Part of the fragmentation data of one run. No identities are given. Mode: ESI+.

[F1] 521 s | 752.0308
strong (>30%): 685.4381 686.4396 725.8318 726.1672 706.1478 706.4855
medium (5-30%): 726.5045 706.8208 725.4988 88.0817 732.7453 738.5087 687.4463 750.1661 525.3459 749.5096 380.2388 750.5023 496.3253 641.4342 474.3117 409.2645

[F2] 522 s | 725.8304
strong (>30%): 685.4367 686.4402
medium (5-30%): 725.8314 687.4431 706.1494 706.4825
weak (<5%): 706.8209

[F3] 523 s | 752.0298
strong (>30%): 685.4362 725.8306 706.4861 686.4438 706.1495 726.1649 706.8174
medium (5-30%): 725.4935 88.0811 732.7339 726.5014 739.0086 496.3286 612.4148 409.2512 707.1540 738.7637 687.4411 554.3730 749.8408 738.5113 699.4769

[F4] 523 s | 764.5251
strong (>30%): 764.5229 706.1481 706.4832 685.4370 706.8197 753.2678 753.0143 707.1504
medium (5-30%): 753.5185 102.0988 753.7685 707.4923 686.4418 740.1804 473.9789 467.3034 496.3281 117.0627 747.5043 641.4336 743.7407 740.5060

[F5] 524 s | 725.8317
strong (>30%): 685.4368 686.4398
medium (5-30%): 725.8307 687.4453 706.4832 706.1494
weak (<5%): 706.8190

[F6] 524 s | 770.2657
strong (>30%): 768.0286 767.7772 768.2794 767.5278 753.2662 753.5164 753.0164 768.5308
medium (5-30%): 753.7706 754.0230 685.4352 767.2776 754.2676 686.4414 706.4839 767.0270
weak (<5%): 706.8188

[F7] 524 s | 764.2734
strong (>30%): 764.2730 706.4820 706.1500 706.8189 685.4354 753.2688 753.0165 707.1499 102.0985
medium (5-30%): 753.5205 686.4373 707.4846 740.8442 753.7672 409.2596 760.5179 740.1711 740.5087 762.0012 101.0414 612.4128 493.3243

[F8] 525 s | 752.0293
strong (>30%): 685.4374 725.8330 726.1620 706.4810 725.4981 706.1469 686.4420
medium (5-30%): 726.4967 706.8174 738.7552 88.0816 726.8292 732.7391 493.6571 641.4316 496.3242 525.3414 749.5012 732.9858 467.3080 473.9749 750.5074

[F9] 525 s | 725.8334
strong (>30%): 685.4382 686.4421
medium (5-30%): 725.8328 687.4446 706.4827 706.1486 706.8184

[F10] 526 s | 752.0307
strong (>30%): 685.4365 725.8326 726.1677 686.4384 706.4839 725.4977
medium (5-30%): 726.5002 706.1501 706.8230 88.0810 612.4135 732.7354 738.5042 707.1528 409.2682 749.8356 416.2660 496.3214 583.3898 750.5087 687.4400 380.2377

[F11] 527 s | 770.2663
strong (>30%): 767.7798 768.0294 768.2826 767.5297 753.2693 753.5212 768.5316
medium (5-30%): 753.0208 753.7703 754.0225 685.4396 767.2719 686.4429 725.4987 754.2665 725.8327 745.1766
weak (<5%): 706.1498 706.4830

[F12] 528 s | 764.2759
strong (>30%): 764.2748 706.1497 706.4867 753.2709 706.8163 753.0180 685.4377 753.5193
medium (5-30%): 102.0982 686.4365 740.1720 707.1522 753.7719 641.4367 583.3897 762.0093 740.5037 744.8483 747.5004 525.3481 744.5083 467.3006

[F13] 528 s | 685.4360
strong (>30%): 685.4355

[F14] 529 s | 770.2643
strong (>30%): 767.7766 768.0290 767.5261 768.2791 753.2648 753.5157 753.0175
medium (5-30%): 753.7689 768.5284 754.0176 685.4348 767.2720 754.2681 686.4385
weak (<5%): 725.4915 725.8348 706.4845 745.1735

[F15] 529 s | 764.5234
strong (>30%): 764.5225 685.4341 753.2649 706.4809 753.5139 706.1473 753.0165
medium (5-30%): 102.0984 706.8130 707.1485 740.5139 753.7695 754.0193 761.5140 686.4448 761.7585 745.1724 762.0081 493.3211 707.4862 744.4940 473.9765

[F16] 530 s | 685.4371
strong (>30%): 685.4359

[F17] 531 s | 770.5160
strong (>30%): 767.7783 768.0294 767.5272 768.2812 753.2676 753.5178 753.0168 768.5305
medium (5-30%): 753.7714 754.0214 685.4340 768.7819 754.2707 744.8453 686.4425 767.2783 745.1717
weak (<5%): 725.8320 767.0204 725.4971 745.5145

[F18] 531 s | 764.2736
strong (>30%): 764.2742 706.4826 706.1518 753.2635 685.4409 706.8195 753.0184
medium (5-30%): 753.5155 686.4407 740.5049 102.0992 745.1829 740.1716 753.7704 707.1507 583.3927 473.9793 101.0423 496.8255 744.8359 699.4736 747.2498

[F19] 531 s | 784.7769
strong (>30%): 782.5396 782.2913 767.7798 782.7897 768.0273 782.0381 725.8318 725.4958 726.1679 767.5283 768.2836 753.2697 753.5189 764.5307 753.7684 768.5261
medium (5-30%): 783.0384 753.0190 764.2797 726.4953 764.7749 754.0216

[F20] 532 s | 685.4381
strong (>30%): 685.4377

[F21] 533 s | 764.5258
strong (>30%): 764.5253 753.2670 685.4401 753.0184 706.8177 753.5245 686.4426 706.1453
medium (5-30%): 706.4854 744.8467 747.5029 762.0140 740.1709 102.0977 754.0267 753.7677 745.1749 740.8422 747.2500 725.4963 745.5159 740.5145

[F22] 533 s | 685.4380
strong (>30%): 685.4369

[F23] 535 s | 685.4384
strong (>30%): 685.4377

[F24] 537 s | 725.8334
strong (>30%): 685.4387 725.8333 686.4416
medium (5-30%): 687.4460

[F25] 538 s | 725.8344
strong (>30%): 685.4386 725.8338 686.4413
medium (5-30%): 687.4468

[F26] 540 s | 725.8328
strong (>30%): 685.4382 725.8328 686.4412
medium (5-30%): 687.4453

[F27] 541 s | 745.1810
strong (>30%): 745.1802 725.4984 725.8341 726.1641
medium (5-30%): 726.5024 726.8396
weak (<5%): 685.4393 699.4731 117.0633 737.5061 721.1577 725.2325

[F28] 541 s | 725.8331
strong (>30%): 685.4368 725.8315 686.4401
medium (5-30%): 687.4440

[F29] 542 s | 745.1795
strong (>30%): 745.1789 725.4962 725.8323
medium (5-30%): 726.1685 726.4977
weak (<5%): 726.8358 88.0814 685.4405 438.2848 496.3251 519.2582 240.9510 743.3843

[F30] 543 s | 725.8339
strong (>30%): 685.4396 725.8332 686.4425
medium (5-30%): 687.4438

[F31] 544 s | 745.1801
strong (>30%): 745.1795 725.8334 726.1635
medium (5-30%): 725.4990 726.4969
weak (<5%): 726.8386 254.9688 104.9646 172.9583 583.3960 685.4351 583.9009 710.7303 727.1662 214.9529 699.4672 727.5056 438.2868 389.2434 175.1105 743.5016 186.1040

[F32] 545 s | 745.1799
strong (>30%): 745.1803 725.8341 725.4971
medium (5-30%): 726.1667 726.5008 726.8348
weak (<5%): 727.1635 186.1043 447.2851 686.4404 254.9648 175.1134 710.7288 725.2395 240.9480 729.0007 228.9703 496.8277 389.2417 700.2217 612.4230 679.4650

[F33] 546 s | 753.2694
strong (>30%): 753.2679
medium (5-30%): 685.4345 725.8287 726.1656
weak (<5%): 725.5004 750.5053 750.7554 686.4388 726.5023 736.4899 751.0029 525.8464 751.2424 415.9323 726.8355 736.2388 409.2574 88.0804 641.4308 738.5027 467.3031 519.2614

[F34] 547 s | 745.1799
strong (>30%): 745.1782 725.4963
medium (5-30%): 725.8320 726.1642 726.5038 726.8364
weak (<5%): 254.9688 496.3251 725.2413 186.1051 725.7469 569.3270 313.1901 737.5129 409.2585 479.0543 742.9874 172.9606 196.9715 389.2422 583.8928 214.9528

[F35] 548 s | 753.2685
strong (>30%): 753.2684
medium (5-30%): 685.4370
weak (<5%): 725.8339 725.4965 726.1671 750.9991 750.5087 686.4356 750.7466 438.2834 409.2568 519.2623 751.5107 736.2469 726.8364 583.3942 467.3001 738.5051 496.3205 493.3206 435.2807 641.4332

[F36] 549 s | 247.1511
strong (>30%): 124.0609
medium (5-30%): 148.0641 107.0317 83.0292 165.0909
weak (<5%): 125.0648 149.0688

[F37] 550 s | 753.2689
strong (>30%): 753.2681
medium (5-30%): 685.4393
weak (<5%): 725.8344 686.4390 750.7546 725.4912 750.5013 726.1646 726.5021 735.9958 554.3651 751.0158 438.2863 751.2482 409.2612 467.3030 710.7307 88.0825 519.2551 583.8896 736.2433 583.3871

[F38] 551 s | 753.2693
strong (>30%): 753.2702
medium (5-30%): 725.8303 685.4457 751.0021
weak (<5%): 88.0821 725.5007 751.5021 214.9520 750.7530 519.2587 726.1671 686.4297 736.2454 750.5051 726.4969 736.9991 736.7484 750.9039 751.2570 520.2579 710.7335 670.4547

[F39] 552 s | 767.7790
strong (>30%): 767.7792 764.5255 753.2676 753.5207 745.1805 745.5127 744.8448 753.0190
medium (5-30%): 764.1871 764.8605 753.7704 764.7741 765.1990 764.0229 745.8467 228.9658 765.5300 754.0147 764.2845 725.4966 746.1893 102.0997

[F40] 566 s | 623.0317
strong (>30%): 540.0029 623.0311 477.9850 558.0153
medium (5-30%): 455.9825 393.9633 475.9883 413.9719 415.9651 331.9424 351.9505 289.9300 541.0046 373.9564 291.9276 269.9249 329.9481 353.9454 457.9807 290.9158
weak (<5%): 349.9578 333.9383

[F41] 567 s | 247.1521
strong (>30%): 124.0607
medium (5-30%): 148.0647 120.0534 165.0921 110.0446 125.0646 107.0315 154.0548
weak (<5%): 98.9470 153.0445 131.0232 83.0271

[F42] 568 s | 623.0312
strong (>30%): 540.0034 623.0314 477.9857 558.0145
medium (5-30%): 393.9635 475.9888 455.9829 415.9659 413.9700 331.9435 541.0056 351.9505 289.9311 457.9820 287.9349 373.9555
weak (<5%): 329.9477 353.9479 291.9270

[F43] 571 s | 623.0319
strong (>30%): 540.0033 623.0309 477.9852 558.0139
medium (5-30%): 393.9635 475.9899 455.9819 413.9700 415.9655 331.9445 351.9502 541.0059 289.9312 287.9357 291.9249 353.9477 395.9602 457.9753 373.9563
weak (<5%): 329.9472 269.9229 333.9386

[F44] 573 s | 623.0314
strong (>30%): 540.0038 623.0316 477.9842 558.0146
medium (5-30%): 393.9633 475.9894 455.9814 413.9703 331.9442 415.9663 351.9502 541.0050 289.9310 353.9467 457.9780 290.9149
weak (<5%): 395.9597 269.9236 309.9402 373.9560 125.9651

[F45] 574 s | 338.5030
strong (>30%): 110.0434 244.1505 292.9727
medium (5-30%): 129.0763 147.0886 70.0312 84.0493 98.9463 274.9599 256.9501 130.0604 120.0541 217.1174 266.1464 313.1775 248.1345 139.0997 226.1382 182.0908 111.0467 116.9597 231.1091

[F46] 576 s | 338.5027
strong (>30%): 110.0433 244.1495 292.9737
medium (5-30%): 129.0772 274.9614 256.9487 147.0896 84.0490 70.0308 130.0618 120.0539 98.9458 217.1155 313.1765 266.1474 226.1368 155.0686 240.1111 116.9604 231.1069 111.0459 226.1129

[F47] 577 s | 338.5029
strong (>30%): 110.0436 292.9734 244.1507
medium (5-30%): 70.0318 129.0761 147.0891 84.0497 274.9630 256.9492 98.9464 130.0611 120.0538 217.1149 266.1472 248.1350 116.9597 111.0470 155.0697 231.1083 240.1158 313.1762 245.1537

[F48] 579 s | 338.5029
strong (>30%): 110.0434 292.9736 244.1500
medium (5-30%): 70.0314 129.0770 84.0496 147.0881 274.9613 120.0543 98.9461 217.1148 256.9509 130.0592 248.1347 226.1387 266.1459 111.0465 116.9589 313.1769 155.0681 139.0990 240.1142

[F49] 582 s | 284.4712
strong (>30%): 110.0434 211.1016 156.0537 235.1026
medium (5-30%): 70.0306 228.1275 98.9458 207.1053 185.0841 93.0146 162.0798 217.0915 169.0755 138.0412 112.0597 236.1027 253.1149 231.1080 84.0490 115.0587 166.0389 152.0506

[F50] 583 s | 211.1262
strong (>30%): 110.0438
medium (5-30%): 70.0325 138.1040 93.0148 154.0514 98.0311 211.1262 83.0292 156.0546 114.0635 95.0302 162.0800 111.0481 109.0480 82.0217
weak (<5%): 183.1300 86.0640 90.8741 132.9323

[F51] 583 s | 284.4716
strong (>30%): 110.0434 211.1003 156.0540
medium (5-30%): 235.1026 228.1285 207.1054 70.0310 166.0394 185.0836 162.0804 98.9457 169.0774 212.1041 217.0927 112.0592 231.1069 115.0591 253.1146 111.0465 138.0417 152.0490 83.0279

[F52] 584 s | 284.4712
strong (>30%): 110.0436 211.1010 156.0542 235.1034
medium (5-30%): 228.1290 70.0312 207.1047 162.0807 152.0468 169.0770 111.0472 185.0832 212.1055 253.1139 166.0406 217.0906 138.0410 98.9449 189.0931 157.0578 167.0705
weak (<5%): 93.0144

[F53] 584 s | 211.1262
strong (>30%): 110.0436
medium (5-30%): 70.0315 138.1033 83.0288 211.1266 93.0149 154.0505 156.0537 98.0302 114.0632 111.0470 86.0658 162.0811 95.0304 183.1266

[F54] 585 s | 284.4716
strong (>30%): 110.0433 211.1012 156.0539
medium (5-30%): 235.1022 70.0317 228.1308 162.0798 207.1064 111.0457 112.0600 217.0910 166.0398 185.0839 115.0582 152.0475 253.1149 95.0309 138.0424 169.0782
weak (<5%): 84.0496 93.0148 231.1070

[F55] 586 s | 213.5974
strong (>30%): 110.0434
medium (5-30%): 156.0535 70.0314 211.1008 83.0291 162.0810 93.0142 132.9341 150.9458
weak (<5%): 152.0466 111.0475 95.0311

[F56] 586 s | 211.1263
strong (>30%): 110.0432
medium (5-30%): 70.0315 98.0300 93.0148 83.0291 154.0514 162.0815 211.1265 138.1024 156.0538 114.0633 111.0469 152.0480 82.0207 95.0311 183.1293
weak (<5%): 81.0136

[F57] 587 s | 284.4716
strong (>30%): 110.0434 156.0535 211.1011
medium (5-30%): 235.1023 70.0315 228.1292 207.1057 162.0808 111.0469 169.0771 185.0832 253.1137 166.0385 152.0486 83.0290 93.0147 217.0924 115.0599
weak (<5%): 112.0593 138.0412 157.0563 212.1031

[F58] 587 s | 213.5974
strong (>30%): 110.0434
medium (5-30%): 156.0539 70.0313 162.0797 93.0152 83.0290 211.1017 132.9344 95.0301 111.0459 150.9449 152.0473

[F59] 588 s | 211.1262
strong (>30%): 110.0434 70.0318
medium (5-30%): 154.0515 83.0289 93.0142 138.1027 162.0806 211.1255 98.0297 183.1286 156.0548 95.0304 150.9459 114.0644 207.1036
weak (<5%): 111.0463 112.0605 125.0445 152.0464 132.9355 81.0126 155.1326

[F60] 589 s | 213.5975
strong (>30%): 110.0436
medium (5-30%): 156.0540 70.0317 83.0286 93.0151 211.1014 162.0795 95.0303 132.9331 111.0466 112.0589 150.9465
weak (<5%): 152.0479 185.0838 207.1054

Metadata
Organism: Paenibacillus
Mass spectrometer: impact HD
Time: 48 h
Medium: Nutrient Broth
Treatment: no additive
Material: bacterial culture extract
Data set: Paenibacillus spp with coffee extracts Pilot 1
